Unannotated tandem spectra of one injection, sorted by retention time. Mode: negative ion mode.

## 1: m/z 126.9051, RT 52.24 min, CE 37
m/z 126.9051:999;127.0466:6.

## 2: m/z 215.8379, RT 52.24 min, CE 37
m/z 126.9050:699;215.8379:999.

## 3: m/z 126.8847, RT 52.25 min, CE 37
m/z 126.7559:11;126.9051:999;127.0492:13.

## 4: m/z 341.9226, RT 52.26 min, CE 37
m/z 126.9052:999.

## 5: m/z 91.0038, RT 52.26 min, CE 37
m/z 54.6164:771;62.7566:696;66.1933:999.

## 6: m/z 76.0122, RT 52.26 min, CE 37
m/z 57.7226:77;65.3539:77;67.5370:89;74.3549:89;76.0121:999.

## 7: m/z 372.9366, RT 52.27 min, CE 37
m/z 126.9052:999.

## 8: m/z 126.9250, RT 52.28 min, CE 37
m/z 126.9051:999;127.0515:7.

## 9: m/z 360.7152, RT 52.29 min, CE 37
m/z 72.5544:68;87.5940:38;98.2809:41;113.6713:38;126.9052:856;181.4653:40;205.2524:41;360.7162:999.

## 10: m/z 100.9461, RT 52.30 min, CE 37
m/z 84.9512:43;100.9462:999.

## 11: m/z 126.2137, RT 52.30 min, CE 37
m/z 56.3300:181;72.5718:267;74.9745:179;123.7586:229;126.2146:999.

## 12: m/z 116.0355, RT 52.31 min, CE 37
m/z 56.1356:122;74.6393:128;81.1220:127;89.0146:999;102.6647:120.

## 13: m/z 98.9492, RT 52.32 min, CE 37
m/z 82.9542:37;98.9491:999.

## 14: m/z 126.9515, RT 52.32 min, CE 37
m/z 126.9051:999;127.0496:8.

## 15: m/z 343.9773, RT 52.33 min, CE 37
m/z 71.0171:62;71.0210:86;98.9491:999;126.9052:65.

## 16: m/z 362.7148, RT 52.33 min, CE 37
m/z 126.9049:634;174.0250:32;223.0213:35;307.1273:36;362.7150:999.

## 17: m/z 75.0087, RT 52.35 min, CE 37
m/z 72.9931:59;75.0088:999.

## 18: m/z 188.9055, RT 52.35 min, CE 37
m/z 90.0468:890;112.1231:999;140.0052:824;145.1921:957;184.1225:915.

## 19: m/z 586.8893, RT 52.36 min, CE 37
m/z 93.4677:45;96.1523:45;126.9051:999;168.2354:42;474.9402:43.

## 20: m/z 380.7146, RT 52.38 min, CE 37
m/z 126.9051:999;380.7148:120.

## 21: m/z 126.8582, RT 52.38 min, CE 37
m/z 126.9051:999.

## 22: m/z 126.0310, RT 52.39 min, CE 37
m/z 98.0613:446;108.9031:506;126.0308:999.

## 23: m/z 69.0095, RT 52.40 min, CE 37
m/z 57.3983:40;69.0095:999.

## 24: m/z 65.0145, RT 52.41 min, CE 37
m/z 64.0067:67;65.0145:999.

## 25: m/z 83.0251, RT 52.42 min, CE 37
m/z 58.5780:20;59.3525:21;71.4641:22;83.0251:999.

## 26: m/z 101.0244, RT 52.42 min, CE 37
m/z 84.9512:999.

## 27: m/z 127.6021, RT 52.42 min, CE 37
m/z 56.9190:999;124.0061:910.

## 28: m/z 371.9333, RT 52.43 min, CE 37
m/z 126.9052:999.

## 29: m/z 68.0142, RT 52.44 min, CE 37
m/z 50.0033:888;59.7968:40;68.0142:999.

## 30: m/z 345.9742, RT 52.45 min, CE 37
m/z 52.9803:53;64.2751:47;77.1885:57;79.2535:52;100.9461:999;230.2258:53.

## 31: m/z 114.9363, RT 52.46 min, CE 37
m/z 95.8538:19;102.1399:18;114.9364:999.

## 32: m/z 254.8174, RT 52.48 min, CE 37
m/z 126.9051:999;254.8186:90.

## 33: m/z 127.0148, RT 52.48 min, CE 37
m/z 126.9052:999;127.0516:7.

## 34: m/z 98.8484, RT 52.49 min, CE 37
m/z 82.9542:999.

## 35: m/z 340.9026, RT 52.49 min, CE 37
m/z 126.9051:999.

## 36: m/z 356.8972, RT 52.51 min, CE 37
m/z 126.9052:999.

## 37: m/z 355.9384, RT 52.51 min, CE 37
m/z 55.9659:49;126.9051:999;153.1123:52;259.1554:54;259.2059:50;260.0360:45;344.3250:51.

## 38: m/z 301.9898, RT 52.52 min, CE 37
m/z 102.0561:41;126.9051:999.

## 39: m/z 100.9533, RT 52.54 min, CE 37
m/z 84.9513:999.

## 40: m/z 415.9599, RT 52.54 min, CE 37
m/z 126.9052:999.

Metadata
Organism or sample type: Mus musculus
Mass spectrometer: Thermo Q Exactive Plus Orbitrap
Study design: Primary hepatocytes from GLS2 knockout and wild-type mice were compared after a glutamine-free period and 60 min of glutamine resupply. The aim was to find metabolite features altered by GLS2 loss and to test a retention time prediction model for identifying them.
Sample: treatment: 5 mM glutamine resupply after glutamine-free medium; genotype: GLS2 knockout; time: 60 min after glutamine; material: primary hepatocytes; chromatography: Other; HILICpak VT50 2D column (150 mm x 2.0 mm, 5 µm particle size, Shodex, Japan)
Data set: GLS2KO vs WT mouse hepatocytes
Accession: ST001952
